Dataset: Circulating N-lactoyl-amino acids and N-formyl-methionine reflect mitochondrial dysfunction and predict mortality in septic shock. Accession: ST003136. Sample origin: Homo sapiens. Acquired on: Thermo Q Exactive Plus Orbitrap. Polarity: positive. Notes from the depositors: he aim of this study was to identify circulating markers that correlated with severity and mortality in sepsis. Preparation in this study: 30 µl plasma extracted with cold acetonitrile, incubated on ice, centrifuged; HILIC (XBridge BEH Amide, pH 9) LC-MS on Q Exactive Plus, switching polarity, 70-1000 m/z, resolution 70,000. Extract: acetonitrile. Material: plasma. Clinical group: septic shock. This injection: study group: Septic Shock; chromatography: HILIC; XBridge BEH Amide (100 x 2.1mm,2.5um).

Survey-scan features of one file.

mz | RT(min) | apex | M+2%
118.086 | 5.69 | 3.5e5 | -
103.039 | 5.69 | 2.9e5 | -
111.148 | 5.69 | 2.5e5 | -
124.087 | 5.69 | 2.3e5 | -
116.107 | 5.69 | 2.0e5 | -
111.055 | 5.69 | 1.1e5 | -
81.045 | 5.69 | 1.1e5 | -
100.112 | 5.69 | 9.8e4 | -
110.060 | 5.69 | 6.0e4 | -
83.060 | 5.71 | 6.7e5 | -
144.102 | 5.71 | 6.2e5 | -
160.133 | 5.71 | 4.1e5 | -
85.084 | 5.71 | 4.1e5 | -
103.088 | 5.71 | 2.5e5 | -
241.154 | 5.71 | 1.4e5 | -
330.139 | 5.71 | 1.0e5 | -
91.054 | 5.71 | 1.0e5 | -
274.910 | 5.73 | 5.7e5 | -
192.074 | 5.73 | 4.7e5 | -
220.941 | 5.73 | 4.5e5 | -
76.039 | 5.73 | 3.1e5 | -
554.942 | 5.74 | 1.0e6 | -
266.097 | 5.74 | 1.0e6 | -
137.029 | 5.74 | 7.6e5 | -
122.964 | 5.74 | 7.3e5 | -
241.131 | 5.74 | 6.7e5 | -
204.967 | 5.74 | 6.4e5 | -
206.076 | 5.74 | 5.4e5 | -
291.127 | 5.74 | 4.9e5 | -
78.046 | 5.74 | 4.4e5 | -
182.058 | 5.74 | 4.2e5 | -
339.038 | 5.74 | 4.1e5 | -
357.157 | 5.74 | 3.3e5 | -
166.084 | 5.74 | 2.7e5 | -
299.983 | 5.74 | 2.2e5 | -
270.956 | 5.74 | 1.8e5 | -
244.006 | 5.76 | 1.0e6 | -
204.013 | 5.76 | 1.0e6 | -
694.987 | 5.76 | 7.8e5 | -
366.012 | 5.76 | 7.6e5 | -
